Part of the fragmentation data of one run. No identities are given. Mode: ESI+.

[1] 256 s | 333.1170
# m/z, I
197.0911, 1000
157.0656, 859
141.0699, 793
132.0947, 674
107.0829, 522
196.1005, 467
254.1601, 446
284.9465, 446
160.9944, 424
133.0626, 402
261.0538, 402
93.9805, 391
170.0145, 380
295.9910, 359
184.0744, 315
165.0681, 304
149.1321, 293
243.0855, 283
211.1191, 272
167.0302, 120
296.1143, 98

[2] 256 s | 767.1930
# m/z, I
395.0830, 1000
140.9399, 194
316.1199, 154
531.2146, 151
552.0117, 149
596.6063, 149
194.8732, 143
350.9509, 138
219.0527, 135
397.0828, 127
125.9390, 125
216.9720, 125
396.0917, 122
294.8860, 119
407.0790, 111
413.0966, 111
562.0126, 109
81.0307, 106
315.1239, 103
533.1707, 103
333.1252, 101
303.3193, 96

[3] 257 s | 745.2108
# m/z, I
395.0899, 1000
396.0824, 524
315.1194, 348
347.1097, 268
192.9387, 256
368.8053, 244
321.1879, 238
549.1675, 238
270.8724, 232
310.1690, 226
375.0466, 226
413.1051, 213
395.1405, 207
636.2381, 207
369.1877, 201
218.9702, 195
398.0936, 195
557.0174, 189
632.1280, 183
587.1832, 177
340.1035, 171
395.8411, 165

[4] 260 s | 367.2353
# m/z, I
175.1086, 1000
133.0645, 356
224.9362, 219
269.1227, 210
226.0062, 202
159.0833, 193
201.9182, 193
189.0192, 189
206.0200, 172
260.9124, 167
154.0898, 163
237.1026, 142
322.1732, 142
58.0203, 137
120.0415, 137
254.1570, 124
324.2593, 124
223.8748, 120
272.0136, 120
288.1540, 107
202.1049, 73

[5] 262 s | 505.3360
# m/z, I
505.3314, 1000
337.2213, 94
97.0363, 84
331.0690, 82
102.0682, 81
110.0611, 78
344.2459, 73
229.0206, 72
259.7084, 72
266.1696, 70
334.8716, 70
205.0386, 67
362.8101, 67
309.2377, 66
416.8354, 66
334.6567, 64
120.0830, 61
486.8979, 61
213.1021, 60
311.1728, 60
399.1034, 60
194.9624, 57

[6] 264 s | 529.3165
# m/z, I
337.1893, 1000
243.9521, 257
299.9179, 240
220.8978, 228
100.9851, 215
320.1365, 215
150.0888, 207
174.0835, 194
314.9547, 194
118.9124, 186
162.0949, 186
318.1772, 186
284.1105, 177
299.1291, 177
319.9015, 177
392.9359, 173
375.8720, 169
403.2250, 165
374.9388, 160
148.0766, 156
157.0265, 156
161.0752, 156

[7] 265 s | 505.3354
# m/z, I
505.3365, 1000
371.2292, 104
170.0899, 100
306.7053, 100
448.1519, 94
259.1505, 85
285.6864, 85
295.1358, 85
446.1780, 85
350.4108, 80
254.8780, 78
295.0093, 78
182.0494, 73
184.1110, 73
119.1231, 69
208.9243, 69
128.9229, 67
169.0144, 67
287.9786, 67
413.0364, 67
420.4231, 67
356.0293, 65

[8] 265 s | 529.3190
# m/z, I
337.1863, 1000
338.1885, 584
118.0653, 335
146.0541, 298
214.1144, 298
150.0939, 292
430.2541, 286
176.0651, 280
403.1934, 261
211.1194, 248
339.1917, 248
119.0471, 242
120.0765, 242
263.9693, 242
306.1966, 242
127.1347, 236
162.0849, 236
266.1404, 236
188.1092, 230
251.0476, 230
296.1454, 230
295.1393, 224

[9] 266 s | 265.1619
# m/z, I
148.0750, 1000
120.0441, 323
118.0638, 294
150.0879, 279
146.0581, 264
121.0517, 215
133.0514, 215
174.0891, 183
126.0465, 145
188.1033, 145
160.0670, 130
189.1111, 130
191.1132, 125
132.0629, 119
171.0024, 119
179.0969, 117
190.1220, 117
68.0486, 113
119.0644, 113
101.9497, 111
104.0484, 111
132.0972, 111

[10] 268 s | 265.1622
# m/z, I
148.0741, 1000
146.0593, 798
120.0433, 666
150.0880, 414
134.0595, 332
121.0543, 318
132.0431, 318
174.0914, 284
118.0363, 277
135.0676, 271
117.0575, 252
118.0652, 241
119.0714, 225
190.1191, 225
147.0632, 207
180.0785, 193
108.0410, 180
145.0901, 180
149.0792, 175
187.1552, 150
160.0869, 146
120.0775, 132

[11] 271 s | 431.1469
# m/z, I
220.0770, 1000
177.0609, 362
190.0644, 362
177.0181, 328
221.0779, 323
192.0399, 315
130.8943, 298
117.9400, 238
162.0444, 238
202.1051, 226
267.1546, 226
193.0496, 221
278.0760, 213
222.0758, 208
289.9344, 208
201.0257, 200
149.0205, 192
320.0123, 187
309.1013, 183
97.1050, 170
133.9359, 170
303.0494, 170

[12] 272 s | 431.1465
# m/z, I
220.0797, 1000
278.0676, 254
188.0536, 206
270.8825, 202
221.0725, 198
400.1378, 190
166.9943, 187
317.9468, 179
319.6953, 171
192.0482, 167
286.9841, 167
303.9334, 163
223.0865, 147
279.0874, 139
214.0358, 135
309.0941, 135
331.2138, 135
207.9042, 123
345.1808, 119
341.2353, 115
250.1748, 99
264.9986, 87

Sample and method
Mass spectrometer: maXis
Extract: methanol
Dose: 10 µM
Run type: standard
Title: NIH Pharmacologically Active Library
Accession: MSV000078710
